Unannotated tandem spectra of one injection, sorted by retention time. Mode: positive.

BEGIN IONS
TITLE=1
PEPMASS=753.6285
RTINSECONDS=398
135.116 9
149.132 13
163.148 10
177.164 7
181.121 5
189.162 4
191.180 5
195.138 15
203.179 5
205.159 4
209.153 7
217.195 5
223.170 5
235.169 5
245.228 4
249.185 11
263.202 9
323.274 13
341.284 19
342.287 6
359.294 100
360.298 27
END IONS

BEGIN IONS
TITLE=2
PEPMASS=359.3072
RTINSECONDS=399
93.069 26
95.084 35
107.085 63
109.100 39
119.085 18
121.100 72
123.116 14
133.100 29
135.116 100
147.116 32
149.132 67
159.116 14
161.132 19
163.148 36
175.148 22
177.127 14
177.163 19
181.121 14
189.164 26
195.139 21
203.178 15
249.184 18
END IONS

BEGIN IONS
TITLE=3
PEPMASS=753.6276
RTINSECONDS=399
135.116 6
149.132 13
163.147 10
177.163 9
181.122 5
195.137 15
203.179 4
209.153 9
217.195 4
223.169 5
235.168 4
245.226 5
249.185 9
263.201 9
323.273 13
341.284 17
342.288 4
359.294 100
360.298 26
END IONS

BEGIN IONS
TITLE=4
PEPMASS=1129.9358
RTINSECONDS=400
195.138 4
323.274 6
341.284 15
359.294 100
360.298 24
END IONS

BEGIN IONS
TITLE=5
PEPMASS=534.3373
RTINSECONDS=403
98.972 15
104.106 65
135.115 20
167.021 36
169.019 19
184.070 100
203.179 19
232.181 15
240.095 15
270.102 15
309.061 16
438.267 15
516.306 39
END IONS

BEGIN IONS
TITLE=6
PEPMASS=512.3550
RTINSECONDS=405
109.100 13
121.100 22
135.116 30
136.039 24
147.116 15
149.131 24
154.050 19
161.132 15
163.147 21
177.128 42
187.148 15
189.164 18
191.142 16
213.164 14
218.082 13
236.092 54
250.108 19
318.170 14
323.273 43
341.284 56
494.326 100
495.330 27
END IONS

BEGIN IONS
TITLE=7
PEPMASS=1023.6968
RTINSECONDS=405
323.274 6
341.285 21
342.289 6
494.327 100
495.331 28
496.337 5
512.337 58
513.338 14
514.347 5
END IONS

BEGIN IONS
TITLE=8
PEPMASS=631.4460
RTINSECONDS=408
253.111 6
269.106 4
271.122 14
287.118 6
319.221 6
335.188 18
353.200 100
354.202 21
371.212 19
372.211 5
END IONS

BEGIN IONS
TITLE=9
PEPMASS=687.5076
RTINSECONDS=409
319.224 47
320.230 10
331.224 5
391.245 100
392.248 14
END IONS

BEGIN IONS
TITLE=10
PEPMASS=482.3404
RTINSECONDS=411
135.118 5
144.078 4
155.010 10
173.133 6
187.151 20
188.154 5
191.177 6
203.181 4
215.181 5
310.313 20
311.312 8
341.305 100
342.308 16
END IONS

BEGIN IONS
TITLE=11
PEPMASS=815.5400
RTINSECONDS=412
97.101 46
184.076 52
247.202 42
319.226 100
331.225 40
347.187 55
365.190 43
365.209 57
391.250 86
418.267 42
504.310 48
520.270 52
END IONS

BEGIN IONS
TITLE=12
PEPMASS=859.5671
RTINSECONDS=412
101.046 70
173.079 100
347.197 72
805.560 64
856.511 79
END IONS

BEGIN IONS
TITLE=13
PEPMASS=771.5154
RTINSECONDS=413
348.182 46
391.242 100
518.318 46
END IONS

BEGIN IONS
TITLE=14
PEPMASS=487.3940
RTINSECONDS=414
164.033 10
232.059 33
250.071 100
251.076 10
343.315 11
352.235 4
388.250 6
413.236 4
443.290 4
449.262 11
454.256 5
END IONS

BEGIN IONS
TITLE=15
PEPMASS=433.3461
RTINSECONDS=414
96.089 4
121.099 6
145.098 4
147.117 5
159.118 5
161.133 17
173.135 9
199.145 6
255.211 100
256.213 19
273.221 69
274.225 14
357.291 4
415.327 6
END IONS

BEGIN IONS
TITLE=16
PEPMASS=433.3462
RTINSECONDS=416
133.102 5
145.100 8
147.117 12
159.121 4
161.132 17
173.130 6
199.148 5
255.210 100
256.215 19
273.222 72
274.223 11
357.279 6
415.319 10
END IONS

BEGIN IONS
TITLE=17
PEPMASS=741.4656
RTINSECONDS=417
91.058 37
123.047 42
307.261 36
398.290 36
443.858 40
449.259 67
559.236 50
683.429 100
684.433 46
END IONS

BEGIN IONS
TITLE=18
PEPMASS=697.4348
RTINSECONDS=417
357.240 4
359.257 7
361.235 8
361.272 100
362.274 7
639.410 12
663.237 4
END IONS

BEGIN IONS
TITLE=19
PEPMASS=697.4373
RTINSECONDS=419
104.104 5
359.253 8
361.270 100
362.275 15
639.407 8
END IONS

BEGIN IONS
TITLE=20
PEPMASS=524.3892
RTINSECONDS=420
104.106 15
124.999 5
184.073 100
185.076 5
END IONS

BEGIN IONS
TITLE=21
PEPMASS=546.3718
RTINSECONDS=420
104.105 28
146.981 20
341.304 22
342.308 5
487.279 100
488.281 23
END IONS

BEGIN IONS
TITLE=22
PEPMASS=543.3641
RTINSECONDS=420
104.106 41
146.981 17
216.976 5
341.305 24
487.278 100
506.359 9
END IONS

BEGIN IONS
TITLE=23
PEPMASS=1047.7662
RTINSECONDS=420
104.106 10
184.072 24
506.359 6
524.370 100
525.373 26
END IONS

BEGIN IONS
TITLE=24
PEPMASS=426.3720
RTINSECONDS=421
85.026 100
86.031 7
97.101 6
121.101 18
135.116 10
144.101 64
145.098 7
162.114 9
184.070 6
241.147 9
247.245 8
265.255 18
269.177 7
283.191 9
297.203 8
298.216 7
311.222 7
324.325 13
325.322 5
339.219 5
367.284 26
368.297 6
END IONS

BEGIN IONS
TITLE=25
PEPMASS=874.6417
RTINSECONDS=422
104.105 56
105.107 7
184.069 6
487.166 5
487.280 99
488.282 20
489.279 10
506.353 6
524.363 11
546.353 100
547.354 25
548.364 6
END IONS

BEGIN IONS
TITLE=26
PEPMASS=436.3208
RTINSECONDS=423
108.044 10
136.039 100
137.041 10
152.033 44
154.049 41
180.029 17
204.064 11
218.080 13
222.076 16
232.096 17
236.092 17
246.109 13
247.239 13
250.107 18
259.065 12
260.128 10
264.121 13
278.139 17
334.201 10
400.285 19
418.296 88
419.295 18
END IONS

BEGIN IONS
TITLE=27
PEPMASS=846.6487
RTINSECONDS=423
104.106 24
487.277 76
488.277 18
489.282 4
546.349 100
547.353 28
548.362 5
END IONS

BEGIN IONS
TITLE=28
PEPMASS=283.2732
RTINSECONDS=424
81.069 16
91.053 29
93.069 75
94.073 12
95.085 55
97.064 53
97.099 30
105.067 16
107.084 100
109.098 36
111.079 29
121.099 63
122.101 12
125.095 14
135.117 96
139.109 16
149.131 39
153.124 12
163.147 29
177.162 20
191.178 13
247.241 14
END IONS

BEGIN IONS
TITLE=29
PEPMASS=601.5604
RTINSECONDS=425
121.100 9
125.095 9
135.116 17
139.111 14
149.132 19
153.127 17
163.147 17
167.142 16
177.163 16
181.158 16
185.153 9
191.179 13
195.174 14
199.169 10
209.190 11
213.185 9
247.241 78
248.245 15
265.252 100
266.256 20
283.263 69
284.266 14
END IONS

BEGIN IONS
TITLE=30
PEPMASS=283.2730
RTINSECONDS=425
81.069 14
91.054 24
93.069 58
95.085 60
97.064 46
97.099 20
105.068 10
107.085 100
108.087 9
109.100 39
111.079 29
111.115 11
121.100 73
125.095 12
135.116 71
136.119 9
139.110 15
149.131 48
153.127 11
163.148 17
177.164 20
191.179 13
END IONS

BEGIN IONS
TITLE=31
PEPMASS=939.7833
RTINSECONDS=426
339.220 11
357.231 43
358.234 8
375.242 19
639.485 100
640.489 37
641.492 8
END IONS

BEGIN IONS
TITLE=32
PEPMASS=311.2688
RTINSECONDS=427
79.049 11
81.069 18
93.068 21
95.084 100
96.085 7
105.069 6
107.087 25
108.092 5
109.100 38
121.100 39
123.115 4
135.115 15
END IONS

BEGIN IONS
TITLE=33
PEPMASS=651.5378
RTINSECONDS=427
323.254 13
351.250 100
352.253 20
END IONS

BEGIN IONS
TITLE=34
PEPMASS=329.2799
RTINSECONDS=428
81.069 16
91.052 10
93.068 25
94.075 4
95.084 100
96.090 4
107.084 20
109.099 41
110.102 7
121.099 10
123.117 6
135.116 11
137.132 7
149.129 7
251.233 4
END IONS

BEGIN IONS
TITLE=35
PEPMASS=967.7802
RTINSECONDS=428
339.220 13
357.230 47
358.235 8
375.243 20
376.244 5
639.482 31
640.486 14
667.478 100
668.481 36
669.484 8
END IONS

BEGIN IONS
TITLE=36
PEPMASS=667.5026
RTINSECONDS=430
104.111 7
191.181 5
202.982 6
296.038 6
337.102 11
337.272 33
339.217 7
340.234 6
351.250 100
352.252 30
353.248 8
355.187 19
357.227 21
622.025 27
623.019 9
END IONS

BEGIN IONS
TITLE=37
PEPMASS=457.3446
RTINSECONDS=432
109.100 32
140.065 52
165.085 71
166.088 35
187.029 34
243.061 30
249.103 29
295.194 57
313.205 53
321.278 100
322.275 29
END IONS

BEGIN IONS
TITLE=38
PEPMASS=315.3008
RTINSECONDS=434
81.068 19
83.077 4
91.051 12
93.068 21
94.071 9
95.083 100
96.085 8
105.068 8
107.083 29
109.100 61
111.110 4
119.086 4
121.099 39
123.115 19
124.119 7
135.115 25
136.116 5
145.102 5
149.133 21
163.148 6
261.254 8
279.261 5
END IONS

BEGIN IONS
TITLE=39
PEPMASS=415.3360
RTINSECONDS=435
96.992 5
128.063 7
132.977 6
137.058 100
138.060 11
145.101 8
151.074 12
163.078 8
170.993 6
189.088 8
189.133 6
203.104 9
207.101 9
215.177 8
217.119 6
218.124 6
253.191 12
271.209 19
272.209 8
295.191 13
313.203 6
355.212 8
END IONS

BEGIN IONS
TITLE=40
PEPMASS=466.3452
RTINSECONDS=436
127.035 6
165.086 11
277.143 5
294.315 100
295.317 36
312.322 34
337.167 9
392.293 16
441.950 5
448.330 5
463.298 24
464.306 33
466.340 10
END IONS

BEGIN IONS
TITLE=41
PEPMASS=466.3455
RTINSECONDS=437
294.313 100
295.317 18
312.324 21
END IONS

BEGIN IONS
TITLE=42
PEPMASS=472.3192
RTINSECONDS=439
81.068 8
94.062 5
109.104 5
134.056 7
153.040 12
160.041 17
173.128 5
178.049 66
179.054 8
180.046 5
196.059 100
197.064 13
202.933 5
237.165 6
261.245 5
316.302 19
317.289 7
333.230 7
354.241 10
372.253 18
440.273 5
END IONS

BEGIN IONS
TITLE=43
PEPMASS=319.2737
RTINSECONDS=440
91.050 10
93.069 6
95.047 29
103.053 5
105.069 19
107.085 7
113.059 100
114.062 7
129.068 6
131.082 8
135.118 4
139.071 5
143.080 6
153.089 6
165.089 19
166.095 6
231.102 4
END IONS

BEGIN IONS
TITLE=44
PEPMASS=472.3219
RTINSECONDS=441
134.057 7
153.040 6
160.037 8
178.049 49
179.052 7
196.059 100
197.060 10
220.059 5
238.071 5
316.296 7
372.252 10
END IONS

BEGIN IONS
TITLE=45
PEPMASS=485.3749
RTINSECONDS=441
95.051 8
105.068 7
144.077 27
145.088 24
162.086 11
187.067 20
203.100 8
319.270 8
321.273 100
322.281 34
END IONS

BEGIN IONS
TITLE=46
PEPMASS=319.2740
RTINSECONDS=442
91.054 10
93.070 7
95.048 43
95.084 8
96.052 5
105.067 9
107.084 9
109.064 5
113.058 100
114.061 6
117.067 7
119.084 8
121.100 5
131.082 10
133.100 4
135.116 6
139.075 5
143.082 5
145.100 8
153.086 4
157.100 4
165.089 7
END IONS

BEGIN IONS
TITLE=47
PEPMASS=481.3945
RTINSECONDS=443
132.081 5
144.079 100
145.083 13
156.081 6
174.088 7
203.119 19
321.275 7
END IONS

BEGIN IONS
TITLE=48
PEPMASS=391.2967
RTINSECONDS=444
109.063 10
121.066 7
137.059 100
137.094 5
138.064 12
151.073 5
163.072 11
165.091 33
166.093 8
177.090 94
178.091 6
191.107 20
END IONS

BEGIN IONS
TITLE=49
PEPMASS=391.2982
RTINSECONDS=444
109.065 9
137.058 100
138.062 10
163.077 7
165.089 27
166.097 9
177.091 67
178.094 10
191.105 32
225.039 5
373.260 5
END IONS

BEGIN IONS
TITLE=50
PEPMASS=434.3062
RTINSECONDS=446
95.082 11
105.070 4
107.084 11
108.041 10
109.100 6
133.099 5
136.038 100
137.042 8
141.126 18
142.126 5
154.048 47
161.129 5
163.146 4
199.109 5
245.229 5
253.249 8
263.235 4
276.154 10
368.327 6
416.277 9
431.369 6
END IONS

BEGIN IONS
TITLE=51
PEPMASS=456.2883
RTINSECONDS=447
111.041 6
165.091 14
226.873 6
438.195 7
438.262 100
439.262 36
END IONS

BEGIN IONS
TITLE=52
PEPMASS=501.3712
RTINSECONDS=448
77.039 13
123.114 18
180.148 18
279.150 23
315.194 14
321.271 14
333.210 100
335.206 19
359.252 16
483.345 20
499.336 19
END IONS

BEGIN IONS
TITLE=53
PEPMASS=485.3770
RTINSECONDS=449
321.275 100
322.277 24
337.203 6
355.212 9
373.220 6
END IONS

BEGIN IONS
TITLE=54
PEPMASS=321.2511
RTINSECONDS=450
91.052 85
93.069 44
95.048 28
95.085 26
105.067 26
107.084 36
113.057 100
117.068 26
119.083 67
131.083 29
133.100 26
135.117 25
145.098 58
147.117 35
157.103 26
161.135 28
171.114 36
173.133 27
175.146 24
185.130 32
243.211 31
245.219 27
END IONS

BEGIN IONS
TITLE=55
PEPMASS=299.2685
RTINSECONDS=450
81.068 28
91.053 30
93.066 16
95.084 79
96.087 13
97.065 12
105.067 39
107.085 54
109.099 100
119.081 29
121.100 22
123.114 65
133.097 32
141.126 53
147.113 38
149.127 12
161.132 17
169.155 23
183.173 24
235.237 12
245.224 42
253.251 36
END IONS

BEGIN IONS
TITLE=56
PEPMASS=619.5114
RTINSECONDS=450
321.238 100
322.241 20
540.003 6
END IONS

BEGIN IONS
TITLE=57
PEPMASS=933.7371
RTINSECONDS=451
337.202 5
355.213 29
356.215 6
373.223 17
635.450 100
636.453 36
637.456 8
END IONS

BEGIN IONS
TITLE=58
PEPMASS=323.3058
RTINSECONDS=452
79.053 20
81.068 22
91.052 67
93.068 46
95.083 100
105.069 43
107.083 56
109.100 64
119.084 59
121.100 53
123.112 28
133.100 28
135.114 59
137.131 12
147.116 26
149.131 29
161.132 29
175.147 16
179.183 10
189.164 10
287.267 15
321.233 28
END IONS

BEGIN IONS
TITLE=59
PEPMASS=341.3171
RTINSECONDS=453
79.053 16
81.068 20
91.053 65
93.067 60
95.084 100
96.087 13
97.099 16
105.069 53
107.083 84
109.099 65
119.083 46
121.099 96
123.114 24
133.099 51
135.115 64
137.132 17
147.115 36
149.131 27
161.132 18
175.148 12
191.178 12
205.192 12
END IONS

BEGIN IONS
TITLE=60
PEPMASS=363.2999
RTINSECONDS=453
98.971 67
116.978 25
133.016 45
151.115 37
161.119 23
169.121 32
172.118 22
181.127 53
183.233 30
187.133 23
191.103 25
201.123 29
201.144 29
215.096 36
321.207 100
322.214 98
323.206 26
339.222 30
357.229 26
END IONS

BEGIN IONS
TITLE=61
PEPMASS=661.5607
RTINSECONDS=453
321.237 100
322.240 21
363.283 14
END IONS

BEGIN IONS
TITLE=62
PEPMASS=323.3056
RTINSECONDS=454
79.053 10
81.068 18
91.053 47
93.068 63
95.084 100
97.062 25
97.099 23
105.069 64
107.083 54
108.087 9
109.099 53
113.057 14
119.083 32
121.099 66
123.116 17
133.099 36
135.114 41
147.117 29
149.133 21
161.131 17
163.146 9
175.148 9
END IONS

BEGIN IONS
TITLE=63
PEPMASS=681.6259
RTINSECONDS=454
95.083 31
107.084 19
109.099 36
121.099 50
123.115 20
133.099 19
135.115 56
137.131 14
147.115 22
149.131 24
161.130 22
163.146 11
175.146 24
177.161 11
189.161 13
191.177 20
205.193 23
287.271 63
288.273 13
305.281 45
323.292 100
324.296 24
END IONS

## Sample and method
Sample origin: Homo sapiens and Solanum lycopersicum mixture
MS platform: maXis
Sample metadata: serum percent: 75; material: mixture of human serum (NIST SRM 1950), human fecal extracts and tomato seedling extract; extract: 70/30 methanol/water, SPE Oasis HLB
Project: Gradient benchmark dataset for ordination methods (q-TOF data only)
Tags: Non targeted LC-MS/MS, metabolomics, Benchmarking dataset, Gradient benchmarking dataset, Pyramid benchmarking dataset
